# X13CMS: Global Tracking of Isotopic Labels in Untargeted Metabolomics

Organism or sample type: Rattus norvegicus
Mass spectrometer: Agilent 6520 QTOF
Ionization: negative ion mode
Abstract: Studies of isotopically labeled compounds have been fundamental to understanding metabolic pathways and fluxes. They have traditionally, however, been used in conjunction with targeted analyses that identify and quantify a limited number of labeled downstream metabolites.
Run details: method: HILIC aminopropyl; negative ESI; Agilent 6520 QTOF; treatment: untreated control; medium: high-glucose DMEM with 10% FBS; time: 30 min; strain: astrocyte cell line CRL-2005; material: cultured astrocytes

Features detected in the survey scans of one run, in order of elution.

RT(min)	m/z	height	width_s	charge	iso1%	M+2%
4.33	286.270	4.0e3	36	-	-	-
4.35	182.073	1.1e4	50	-	-	-
4.35	568.533	8.9e3	24	-	-	-
4.38	283.111	6.0e3	9	-	-	-
4.38	304.233	4.8e3	30	-	-	-
4.38	244.065	3.4e3	35	-	-	-
4.39	183.074	3.0e3	48	-	-	-
4.41	323.253	2.5e3	8	-	-	-
4.43	223.079	4.8e3	45	-	-	-
4.43	226.082	3.7e3	26	-	-	-
4.43	163.005	3.6e3	49	-	-	-
4.44	286.100	4.4e3	131	-	-	-
4.46	431.073	6.3e3	15	-	-	-
4.46	565.514	4.2e3	23	-	-	-
4.46	201.044	2.9e3	8	-	-	-
4.46	203.049	2.3e3	9	-	-	-
4.47	225.092	6.2e3	54	-	-	-
4.47	74.025	2.6e3	11	-	-	-
4.49	403.301	5.1e3	23	-	-	-
4.52	233.056	5.8e3	29	-	-	-
4.54	107.049	5.6e3	19	-	-	-
4.54	171.101	3.8e3	37	-	-	-
4.54	255.025	2.7e3	9	-	-	-
4.54	154.946	2.3e3	9	-	-	-
4.55	859.523	2.9e3	22	-	-	-
4.55	245.092	2.8e3	9	-	-	-
4.55	171.134	2.7e3	9	-	-	-
4.60	270.249	1.2e4	34	-	-	-
4.60	613.535	2.5e3	6	-	-	-
4.63	203.001	7.6e3	22	-	-	-
4.63	271.229	6.4e3	28	-	-	-
4.69	135.970	9.2e3	18	-	-	-
4.72	537.482	5.2e3	15	-	-	-
4.75	833.510	4.7e3	39	-	-	-
4.77	339.206	8.0e3	38	-	-	-
4.79	280.234	1.1e4	35	-	-	-
4.80	268.234	5.8e3	24	-	-	-
4.85	533.449	7.8e3	20	-	-	-
4.89	481.313	1.0e4	27	-	-	-
4.89	256.064	9.0e3	10	-	-	-
4.91	301.227	6.2e3	33	-	-	-
4.91	509.452	6.0e3	12	-	-	-
4.93	467.300	7.5e3	38	-	-	-
4.97	144.991	6.2e3	13	-	-	-
5.04	300.198	6.9e3	28	-	-	-
5.05	476.317	9.3e3	29	-	-	-
5.08	457.274	9.3e3	29	-	-	-
5.10	349.227	7.1e3	24	-	-	-
5.14	480.263	7.4e3	21	-	-	-
5.16	265.144	5.3e3	52	-	-	-
5.18	433.277	1.2e4	24	-	-	-
5.19	269.124	8.0e3	13	-	-	-
5.19	389.287	2.8e3	43	-	-	-
5.21	201.036	1.2e4	108	-	-	-
5.21	884.529	7.9e3	145	-	-	-
5.21	245.025	5.1e3	38	-	-	-
5.22	461.306	4.1e3	36	-	-	-
5.24	365.138	3.6e3	12	-	-	-
5.25	449.190	7.8e3	24	-	-	-
5.25	339.199	3.6e3	7	-	-	-
5.27	421.277	5.5e3	24	-	-	-
5.27	249.160	4.2e3	30	-	-	-
5.27	176.045	3.3e3	56	-	-	-
5.27	233.071	3.2e3	8	-	-	-
5.29	429.223	4.9e3	28	-	-	-
5.29	271.226	2.7e3	18	-	-	-
5.29	491.230	2.6e3	11	-	-	-
5.30	298.244	5.2e3	37	-	-	-
5.33	298.114	4.8e3	68	-	-	-
5.33	251.198	3.1e3	23	-	-	-
5.35	156.002	4.3e3	71	-	-	-
5.35	480.269	4.3e3	9	-	-	-
5.36	257.063	3.8e3	16	-	-	-
5.36	156.998	3.5e3	60	-	-	-
5.36	147.030	2.6e3	38	-	-	-
5.39	504.348	5.1e3	25	-	-	-
5.39	183.027	3.5e3	52	-	-	-
5.39	117.019	2.3e3	40	-	-	-
5.41	241.077	3.6e3	11	-	-	-
5.41	451.283	2.9e3	20	-	-	-
5.41	418.319	2.3e3	8	-	-	-
5.43	277.021	6.4e3	21	-	-	-
5.43	257.060	4.0e3	15	-	-	-
5.44	382.108	2.8e3	16	-	-	-
5.46	295.224	3.1e3	27	-	-	-
5.46	523.237	2.6e3	12	-	-	-
5.49	75.009	5.1e3	70	-	-	-
5.49	118.048	3.6e3	62	-	-	-
5.49	240.202	2.5e3	22	-	-	-
5.49	251.097	2.3e3	19	-	-	-
5.50	152.063	5.1e3	53	-	-	-
5.52	216.035	6.2e3	75	-	-	-
5.52	68.996	3.6e3	39	-	-	-
5.54	194.988	2.6e3	38	-	-	-
5.55	293.050	5.1e3	63	-	-	-
5.55	479.313	5.0e3	43	-	-	-
5.55	299.256	4.0e3	9	-	-	-
5.55	263.091	3.3e3	18	-	-	-
5.57	171.026	6.7e3	74	-	-	-
5.57	323.186	2.7e3	17	-	-	-
5.57	911.559	2.4e3	38	-	-	-
5.57	480.286	2.4e3	9	-	-	-
5.58	258.056	8.2e3	70	-	-	-
5.58	269.235	7.5e3	6	-	-	-
5.58	382.111	3.0e3	11	-	-	-
5.58	555.267	2.4e3	36	-	-	-
5.60	909.541	2.4e3	40	-	-	-
5.63	407.266	9.2e3	35	1	29	-
5.63	475.284	2.5e3	33	-	-	-
5.66	857.509	3.3e3	59	-	-	-
5.69	483.174	9.4e3	37	1	38	-
5.69	668.218	4.4e3	38	-	-	-
5.69	649.174	2.8e3	30	-	-	-
5.69	129.054	2.3e3	22	-	-	-
5.72	95.981	2.7e3	19	-	-	-
5.72	133.991	2.6e3	16	-	-	-
5.74	448.134	9.4e3	43	-	-	-
5.74	269.222	7.3e3	6	-	-	-
5.74	144.102	6.1e3	61	-	-	-
5.74	245.027	4.5e3	23	-	-	-
5.74	282.019	3.9e3	26	-	-	-
5.74	324.164	2.7e3	22	-	-	-
5.74	277.030	2.7e3	20	-	-	-
5.75	887.552	4.8e3	70	-	-	-
5.75	382.115	2.8e3	22	-	-	-
5.77	225.184	1.1e4	36	-	-	-
5.77	457.204	3.2e3	27	-	-	-
5.77	339.197	2.6e3	11	-	-	-
5.80	509.284	1.1e4	45	-	-	-
5.80	886.544	7.1e3	87	-	-	-
5.80	237.059	2.4e3	21	-	-	-
5.82	273.060	4.3e3	72	-	-	-
5.82	277.139	3.9e3	38	-	-	-
5.82	238.038	3.0e3	18	-	-	-
5.82	286.101	3.0e3	47	-	-	-
5.83	165.020	2.9e3	44	-	-	-
5.85	301.215	4.6e3	38	-	-	-
5.85	297.147	2.4e3	6	-	-	-
5.86	202.068	3.0e3	52	-	-	-
5.86	226.185	2.6e3	32	-	-	-
5.88	481.284	3.0e3	21	-	-	-
5.88	529.205	2.8e3	22	-	-	-
5.89	119.975	4.3e3	19	-	-	-
5.89	187.011	3.1e3	19	-	-	-
5.89	154.020	2.7e3	40	-	-	-
5.89	134.046	2.5e3	19	-	-	-
5.91	176.091	5.9e3	60	-	-	-
5.91	888.558	2.4e3	40	-	-	-
5.97	269.133	7.5e3	47	-	-	-
5.97	303.230	4.1e3	29	-	-	-
5.99	142.049	5.8e3	66	-	-	-
5.99	441.169	3.3e3	49	-	-	-
5.99	263.087	3.2e3	15	-	-	-
6.00	862.545	6.4e3	78	1	48	-
6.02	630.211	2.6e3	22	-	-	-
6.04	291.070	7.6e3	89	-	-	-
6.04	402.156	3.3e3	22	-	-	-
6.05	100.040	8.3e3	78	-	-	-
6.05	449.270	8.0e3	48	-	-	-
6.07	483.278	4.1e3	44	-	-	-
6.07	401.074	2.6e3	6	-	-	-
6.08	861.541	1.2e4	126	-	-	-
6.08	213.962	1.1e4	17	-	-	-
6.08	214.187	4.3e3	27	-	-	-
6.08	859.524	4.2e3	66	-	-	-
6.10	333.089	4.9e3	28	-	-	-
6.10	177.040	4.1e3	68	-	-	-
6.10	480.283	3.6e3	21	-	-	-
6.11	629.206	8.5e3	45	-	-	-
6.11	834.513	4.5e3	72	-	-	-
6.11	383.107	4.1e3	23	-	-	-
6.11	245.032	3.8e3	14	-	-	-
6.13	385.076	3.2e3	24	-	-	-
6.13	270.211	3.2e3	7	-	-	-
6.15	203.052	6.8e3	30	-	-	-
6.16	450.270	3.3e3	27	-	-	-
6.18	833.510	8.4e3	95	-	-	-
6.18	244.065	6.2e3	30	-	-	-
6.18	219.043	4.2e3	26	-	-	-
6.18	325.172	3.4e3	8	-	-	-
6.22	365.140	3.5e3	59	-	-	-
6.24	263.078	3.6e3	6	-	-	-
6.24	465.330	3.0e3	8	-	-	-
6.29	61.021	4.7e3	78	-	-	-
6.32	238.091	1.2e4	38	-	-	-
6.32	306.967	1.0e4	16	-	-	-
6.32	293.177	4.3e3	53	-	-	-
6.38	299.253	1.1e4	44	-	-	-
6.40	263.017	8.3e3	16	-	-	-
6.50	108.043	8.8e3	22	-	-	-
6.50	166.050	6.4e3	15	-	-	-
6.54	379.231	9.1e3	22	-	-	-
6.55	537.208	1.1e4	26	-	-	-
6.55	212.088	1.0e4	29	-	-	-
6.58	251.039	8.5e3	18	-	-	-
6.58	378.124	7.5e3	13	-	-	-
6.63	351.176	9.6e3	23	-	-	-
6.72	315.079	1.2e4	24	-	-	-
6.75	634.164	8.4e3	11	-	-	-
6.87	73.029	8.5e3	52	-	-	-
6.94	365.122	1.2e4	13	-	-	-
6.97	121.039	1.1e4	142	-	-	-
7.10	539.138	1.2e4	41	-	-	-
7.38	146.966	1.1e4	5	-	-	-
7.40	63.994	9.0e3	7	-	-	-
7.40	141.016	7.9e3	6	-	-	-
7.46	336.124	9.4e3	6	-	-	-
7.47	833.511	1.2e4	8	-	-	-
7.47	365.121	1.1e4	5	-	-	-
7.68	217.029	1.1e4	39	-	-	-
7.69	212.089	1.2e4	55	-	-	-
7.72	332.131	1.0e4	42	-	-	-
7.83	583.142	1.1e4	62	-	-	-
7.88	289.100	1.1e4	9	-	-	-
7.90	177.091	1.1e4	8	-	-	-
7.93	357.154	1.0e4	6	-	-	-
7.97	132.038	1.2e4	137	-	-	-
8.07	499.171	1.0e4	7	-	-	-
8.15	457.216	9.5e3	9	-	-	-
8.41	201.037	1.2e4	99	-	-	-
8.44	132.091	9.6e3	32	-	-	-
8.46	332.131	9.1e3	34	-	-	-
8.55	153.017	7.7e3	34	-	-	-
8.66	224.089	6.3e3	22	-	-	-
8.71	233.092	1.0e4	44	-	-	-
8.71	515.155	6.3e3	25	-	-	-
8.72	460.185	9.7e3	24	-	-	-
8.72	401.114	8.5e3	26	-	-	-
8.76	411.096	5.8e3	22	-	-	-
8.77	389.113	1.2e4	31	-	-	-
8.80	449.134	5.3e3	24	-	-	-
8.82	230.137	5.9e3	26	-	-	-
8.82	659.193	3.2e3	8	-	-	-
8.87	510.155	5.9e3	33	-	-	-
8.88	168.066	3.1e3	47	-	-	-
8.90	279.080	6.5e3	36	-	-	-
8.90	459.145	3.9e3	32	-	-	-
8.91	519.186	6.6e3	35	-	-	-
8.91	243.062	4.3e3	6	-	-	-
8.93	547.189	2.9e3	25	-	-	-
8.93	256.028	2.5e3	14	-	-	-
8.94	264.071	3.6e3	31	-	-	-
8.98	520.174	2.6e3	19	-	-	-
8.99	516.153	4.6e3	30	-	-	-
9.01	318.149	2.3e3	22	-	-	-
9.02	701.158	2.3e3	17	-	-	-
9.04	84.011	3.8e3	35	-	-	-
9.04	295.107	2.7e3	23	-	-	-
9.07	509.246	2.3e3	11	-	-	-
9.09	317.147	1.0e4	59	-	-	-
9.09	546.178	3.2e3	42	-	-	-
9.09	416.168	2.4e3	23	-	-	-
9.10	263.137	2.5e3	16	-	-	-
9.10	230.142	2.4e3	8	-	-	-
9.12	681.228	3.5e3	22	-	-	-
9.16	295.161	2.7e3	9	-	-	-
9.20	328.077	3.8e3	43	-	-	-
9.20	331.186	3.4e3	41	-	-	-
9.21	110.976	3.6e3	46	-	-	-
9.23	330.187	8.8e3	55	-	-	-
9.27	393.039	3.2e3	38	-	-	-
9.29	146.081	9.0e3	84	-	-	-
9.29	347.143	5.8e3	79	-	-	-
9.29	295.163	2.8e3	12	-	-	-
9.32	156.002	2.4e3	19	-	-	-
9.35	245.095	4.1e3	54	-	-	-
9.35	227.200	2.4e3	20	-	-	-
9.38	409.216	3.8e3	57	-	-	-
9.40	558.117	9.4e3	40	1	34	-
9.40	348.109	4.4e3	90	-	-	-
9.43	269.086	4.0e3	67	-	-	-
9.46	306.094	9.7e3	87	-	-	-
9.46	212.083	4.9e3	4	-	-	-
9.51	434.137	2.6e3	6	-	-	-
9.52	368.116	2.6e3	21	-	-	-
9.54	276.084	8.1e3	89	-	-	-
9.54	291.005	5.6e3	22	-	-	-
9.55	262.050	4.4e3	8	-	-	-
9.55	262.991	4.2e3	44	-	-	-
9.55	118.068	3.3e3	7	-	-	-
9.55	267.977	3.0e3	13	-	-	-
9.59	293.003	4.9e3	24	-	-	-
9.60	91.054	3.4e3	84	-	-	-
9.60	142.917	2.5e3	9	-	-	-
9.62	259.985	1.1e4	44	-	-	-
9.62	261.983	1.0e4	46	-	-	-
9.62	103.055	9.1e3	72	-	-	-
9.63	212.071	4.4e3	4	-	-	-
9.66	368.116	2.6e3	11	-	-	-
9.71	334.097	2.7e3	12	-	-	-
9.76	367.111	1.0e4	71	-	-	-
9.79	433.134	9.6e3	69	-	-	-
9.79	330.172	5.8e3	10	-	-	-
9.79	283.066	3.1e3	37	-	-	-
9.79	168.066	2.6e3	9	-	-	-
9.80	103.005	4.8e3	45	-	-	-
9.80	578.182	3.8e3	60	-	-	-
9.82	75.009	3.4e3	29	-	-	-
9.87	262.052	4.7e3	40	-	-	-
9.87	387.139	4.6e3	82	-	-	-
9.87	546.177	2.6e3	34	-	-	-
9.90	553.175	7.0e3	68	-	-	-
9.90	445.135	5.9e3	69	-	-	-
9.90	110.976	2.8e3	19	-	-	-
9.91	391.131	4.5e3	82	-	-	-
9.91	114.028	3.1e3	61	-	-	-
9.93	299.102	3.4e3	9	-	-	-
9.93	167.070	3.1e3	73	-	-	-
9.95	390.157	7.2e3	69	-	-	-
9.95	469.361	2.8e3	31	-	-	-
9.96	476.175	4.2e3	57	-	-	-
9.96	554.173	3.4e3	64	-	-	-
9.98	281.148	7.1e3	48	-	-	-
9.98	259.074	5.8e3	22	-	-	-
9.99	115.075	5.6e3	64	-	-	-
9.99	434.138	2.6e3	5	-	-	-
10.01	416.166	3.7e3	32	-	-	-
10.01	168.066	2.4e3	41	-	-	-
10.05	204.063	7.6e3	84	-	-	-
10.07	270.206	4.5e3	52	-	-	-
10.09	268.057	4.0e3	96	-	-	-
10.10	211.073	3.7e3	15	-	-	-
10.10	102.029	2.4e3	15	-	-	-
10.12	304.134	5.0e3	53	-	-	-
10.12	362.107	2.8e3	32	-	-	-
10.13	232.057	2.7e3	16	-	-	-
10.13	274.054	2.5e3	8	-	-	-
10.16	281.247	4.6e3	366	-	-	-
10.16	110.976	2.7e3	37	-	-	-
10.16	490.188	2.4e3	21	-	-	-
10.18	353.133	2.8e3	6	-	-	-
10.20	365.135	2.7e3	196	-	-	-
10.21	382.090	2.4e3	16	-	-	-
10.23	105.038	1.0e4	426	-	-	-
10.23	299.104	4.6e3	35	-	-	-
10.24	319.103	2.6e3	6	-	-	-
10.27	347.139	2.4e3	7	-	-	-
10.29	244.045	2.7e3	10	-	-	-
10.32	275.046	2.7e3	33	-	-	-
10.32	417.103	2.6e3	9	-	-	-
10.34	323.106	2.7e3	36	-	-	-
10.41	298.139	8.4e3	97	-	-	-
10.41	201.038	4.0e3	67	-	-	-
10.41	153.017	3.4e3	54	-	-	-
10.43	281.137	3.1e3	8	-	-	-
10.45	381.101	3.7e3	62	-	-	-
10.45	315.172	3.5e3	64	-	-	-
10.51	210.074	5.3e3	52	-	-	-
10.51	318.117	5.1e3	54	-	-	-
10.52	269.145	3.7e3	58	-	-	-
10.52	336.111	3.6e3	71	-	-	-
10.54	151.045	2.3e3	8	-	-	-
10.57	141.981	3.1e3	53	-	-	-
10.57	228.084	2.7e3	26	-	-	-
10.59	232.049	2.3e3	17	-	-	-
10.62	256.134	3.8e3	67	-	-	-
10.63	290.067	5.1e3	54	-	-	-
10.65	302.153	8.0e3	101	-	-	-
10.65	252.028	2.9e3	39	-	-	-
10.66	311.154	3.6e3	9	-	-	-
10.66	253.216	2.3e3	38	-	-	-
10.68	350.089	9.2e3	68	-	-	-
10.68	280.082	5.5e3	76	-	-	-
10.68	216.035	3.2e3	46	-	-	-
10.68	245.095	2.4e3	29	-	-	-
10.73	243.055	4.0e3	82	-	-	-
10.74	309.118	3.1e3	37	-	-	-
10.74	274.059	2.7e3	43	-	-	-
10.76	118.075	1.2e4	113	-	-	-
10.77	459.143	9.7e3	79	-	-	-
10.77	167.063	3.7e3	158	-	-	-
10.77	351.111	2.6e3	8	-	-	-
10.79	299.099	3.8e3	9	-	-	-
10.79	376.140	3.4e3	8	-	-	-
10.80	320.077	3.4e3	57	-	-	-
10.80	289.105	2.6e3	32	-	-	-
10.80	332.087	2.5e3	16	-	-	-
10.80	312.049	2.5e3	24	-	-	-
10.82	311.152	3.1e3	13	-	-	-
10.82	216.036	2.9e3	29	-	-	-
10.84	246.925	8.5e3	57	-	-	-
10.84	233.149	8.0e3	84	-	-	-
10.85	156.064	5.0e3	102	-	-	-
10.85	157.000	2.6e3	55	-	-	-
10.87	332.091	2.5e3	13	-	-	-
10.88	126.905	4.0e3	57	-	-	-
10.88	371.059	2.8e3	27	-	-	-
10.90	299.086	4.0e3	5	-	-	-
10.91	321.081	4.6e3	93	-	-	-
10.93	201.102	2.9e3	75	-	-	-
10.93	226.073	2.7e3	62	-	-	-
10.95	288.104	3.9e3	46	-	-	-
10.96	213.062	3.8e3	103	-	-	-
10.96	295.145	3.4e3	40	-	-	-
10.96	232.042	2.6e3	52	-	-	-
10.99	281.086	2.5e3	53	-	-	-
11.02	151.046	3.4e3	67	-	-	-
11.04	188.036	5.9e3	110	-	-	-
11.07	346.121	2.5e3	5	-	-	-
11.07	215.136	2.3e3	55	-	-	-
